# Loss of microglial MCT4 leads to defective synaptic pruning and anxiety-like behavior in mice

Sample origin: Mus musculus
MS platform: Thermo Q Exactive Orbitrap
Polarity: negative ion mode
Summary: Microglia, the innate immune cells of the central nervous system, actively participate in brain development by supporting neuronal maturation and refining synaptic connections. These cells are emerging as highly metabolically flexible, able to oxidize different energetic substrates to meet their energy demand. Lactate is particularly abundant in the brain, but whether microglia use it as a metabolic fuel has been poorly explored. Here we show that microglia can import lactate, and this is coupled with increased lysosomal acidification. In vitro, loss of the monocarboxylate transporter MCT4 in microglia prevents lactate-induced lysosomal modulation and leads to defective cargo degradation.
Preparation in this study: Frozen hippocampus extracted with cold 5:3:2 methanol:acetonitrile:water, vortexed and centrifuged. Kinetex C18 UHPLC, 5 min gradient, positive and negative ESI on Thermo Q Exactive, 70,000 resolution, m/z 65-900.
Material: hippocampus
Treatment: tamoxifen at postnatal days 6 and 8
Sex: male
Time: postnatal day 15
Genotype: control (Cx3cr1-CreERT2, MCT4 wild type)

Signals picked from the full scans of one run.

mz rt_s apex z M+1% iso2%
84.989 38 2.8e4 - - -
207.998 38 2.3e4 - - -
76.968 38 2.1e4 - - -
201.024 38 2.1e4 - - -
95.979 38 1.9e4 - - -
242.985 38 1.3e4 - - -
155.045 38 5.4e4 - - -
236.971 38 2.4e4 - - -
284.098 38 8.5e4 - - -
113.034 38 8.1e4 - - -
92.024 38 7.6e4 - - -
217.029 38 7.5e4 - - -
91.029 38 6.9e4 - - -
346.073 38 5.9e4 - - -
243.038 38 5.7e4 - - -
339.062 38 3.9e4 - - -
316.014 38 3.4e4 - - -
640.070 39 8.9e4 - - -
847.057 39 8.8e4 - - -
87.043 39 8.1e4 - - -
515.055 39 7.9e4 - - -
81.951 39 7.4e4 - - -
112.986 39 7.3e4 - - -
765.084 39 7.1e4 - - -
381.110 39 6.8e4 - - -
121.990 39 5.9e4 - - -
268.103 39 4.7e4 - - -
80.963 39 4.3e4 - - -
536.997 39 3.8e4 - - -
302.101 39 3.3e4 - - -
429.955 39 3.1e4 - - -
205.921 39 2.6e4 - - -
250.019 39 9.5e4 - - -
299.102 39 6.6e4 - - -
292.058 39 5.7e4 - - -
128.006 39 5.4e4 - - -
121.039 39 2.6e4 - - -
410.127 39 9.1e4 - - -
146.081 39 7.2e4 - - -
285.112 39 6.8e4 - - -
316.116 39 5.7e4 - - -
206.102 39 3.8e4 - - -
306.085 39 3.0e4 - - -
892.259 40 7.2e4 - - -
220.118 40 4.7e4 - - -
166.028 40 9.8e4 - - -
189.087 40 8.7e4 - - -
523.269 40 8.1e4 - - -
407.200 40 7.8e4 - - -
276.131 40 7.7e4 - - -
785.409 40 7.2e4 - - -
282.051 40 6.9e4 - - -
89.036 40 6.3e4 - - -
149.044 40 5.3e4 - - -
291.167 40 4.4e4 - - -
201.112 40 4.4e4 - - -
298.113 40 4.2e4 - - -
212.064 40 3.6e4 - - -
143.034 40 2.8e4 - - -
171.076 40 2.6e4 - - -
355.001 40 1.6e4 - - -
341.108 40 1.4e4 - - -
345.084 40 1.3e4 - - -
228.038 40 9.8e4 - - -
359.108 40 4.7e4 - - -
370.146 40 3.0e4 - - -
102.018 40 2.4e4 - - -
166.038 40 2.3e4 - - -
195.050 40 1.9e4 - - -
100.021 41 9.8e4 - - -
144.011 41 8.3e4 - - -
484.122 41 6.7e4 - - -
424.093 41 3.3e4 - - -
214.014 41 1.9e4 - - -
96.008 41 1.7e4 - - -
161.893 41 1.6e4 - - -
209.029 41 1.0e5 - - -
163.060 41 7.5e4 - - -
165.039 41 7.2e4 - - -
223.081 41 6.5e4 - - -
198.049 41 4.7e4 - - -
222.097 41 4.1e4 - - -
293.024 41 3.7e4 - - -
254.034 41 3.3e4 - - -
209.066 41 3.0e4 - - -
228.029 41 2.8e4 - - -
96.975 41 1.3e4 - - -
152.028 41 4.9e4 - - -
215.114 41 3.6e4 - - -
158.081 41 2.5e4 - - -
110.023 41 1.3e4 - - -
405.048 41 1.2e4 - - -
119.975 41 1.0e4 - - -
185.117 41 8.3e3 - - -
208.985 42 1.0e5 - - -
337.089 42 9.9e4 - - -
303.083 42 9.9e4 - - -
124.986 42 9.8e4 - - -
290.945 42 9.5e4 - - -
314.028 42 9.5e4 - - -
73.028 42 9.4e4 - - -
115.002 42 9.2e4 - - -
417.078 42 9.2e4 - - -
136.027 42 9.1e4 - - -
365.050 42 8.3e4 - - -
251.040 42 8.2e4 - - -
128.070 42 7.9e4 - - -
175.024 42 7.8e4 - - -
319.078 42 7.3e4 - - -
334.044 42 7.3e4 - - -
131.070 42 6.9e4 - - -
146.081 42 6.9e4 - - -
523.157 42 6.8e4 - - -
332.038 42 6.7e4 - - -
298.023 42 6.4e4 - - -
254.015 42 6.0e4 - - -
223.045 42 5.7e4 - - -
341.039 42 5.6e4 - - -
177.039 42 5.6e4 - - -
288.083 42 5.2e4 - - -
268.070 42 4.7e4 - - -
192.022 42 4.7e4 - - -
245.077 42 4.6e4 - - -
187.108 42 4.5e4 - - -
326.060 42 4.5e4 - - -
279.039 42 4.3e4 - - -
401.057 42 4.0e4 - - -
171.101 42 3.8e4 - - -
210.982 42 3.8e4 - - -
150.038 42 2.9e4 - - -
414.070 42 2.7e4 - - -
163.024 42 2.7e4 - - -
391.032 42 2.6e4 - - -
163.039 42 2.5e4 - - -
308.955 42 2.5e4 - - -
100.932 42 2.2e4 - - -
244.058 42 2.2e4 - - -
200.056 42 2.1e4 - - -
420.125 42 2.0e4 - - -
165.018 42 2.0e4 - - -
253.092 42 1.9e4 - - -
336.105 42 1.9e4 - - -
181.011 42 1.9e4 - - -
160.060 42 1.6e4 - - -
308.098 42 1.5e4 - - -
196.023 42 1.5e4 - - -
236.004 42 1.4e4 - - -
133.032 42 1.3e4 - - -
384.081 42 1.2e4 - - -
241.011 42 1.0e5 - - -
320.005 42 3.1e4 - - -
365.135 42 3.0e4 - - -
539.066 42 2.4e4 - - -
164.894 42 1.9e4 - - -
287.008 42 1.8e4 - - -
228.966 42 1.6e4 - - -
303.012 42 1.6e4 - - -
369.007 42 1.4e4 - - -
142.049 42 1.2e4 - - -
239.985 42 1.1e4 - - -
161.099 42 8.6e4 - - -
134.046 42 7.1e4 - - -
243.966 42 4.6e4 - - -
194.945 42 3.9e4 - - -
299.098 42 1.7e4 - - -
181.965 42 1.2e4 - - -
188.020 42 1.2e4 - - -
185.154 42 1.2e4 - - -
307.080 42 1.1e4 - - -
136.890 43 8.2e4 - - -
186.019 43 3.8e4 - - -
130.943 43 3.6e4 - - -
174.946 43 3.1e4 - - -
237.988 43 3.0e4 - - -
196.894 43 2.5e4 - - -
176.935 43 2.0e4 - - -
241.059 43 2.0e4 - - -
197.974 43 1.9e4 - - -
138.979 43 1.4e4 - - -
137.890 43 1.1e4 - - -
222.124 43 9.7e3 - - -
254.959 43 8.1e3 - - -
248.978 43 7.7e3 - - -
345.023 43 7.6e3 - - -
188.971 43 9.3e4 - - -
108.995 43 5.1e4 - - -
135.893 43 2.9e4 - - -
152.926 43 2.6e4 - - -
172.957 43 2.6e4 - - -
270.003 43 1.9e4 - - -
168.947 43 1.8e4 - - -
194.936 43 1.6e4 - - -
193.962 43 1.6e4 - - -
132.899 43 1.4e4 - - -
220.959 43 1.4e4 - - -
201.024 43 1.3e4 - - -
187.009 43 1.1e4 - - -
192.964 43 8.8e3 - - -
154.946 43 8.6e3 - - -
154.974 43 7.8e3 - - -
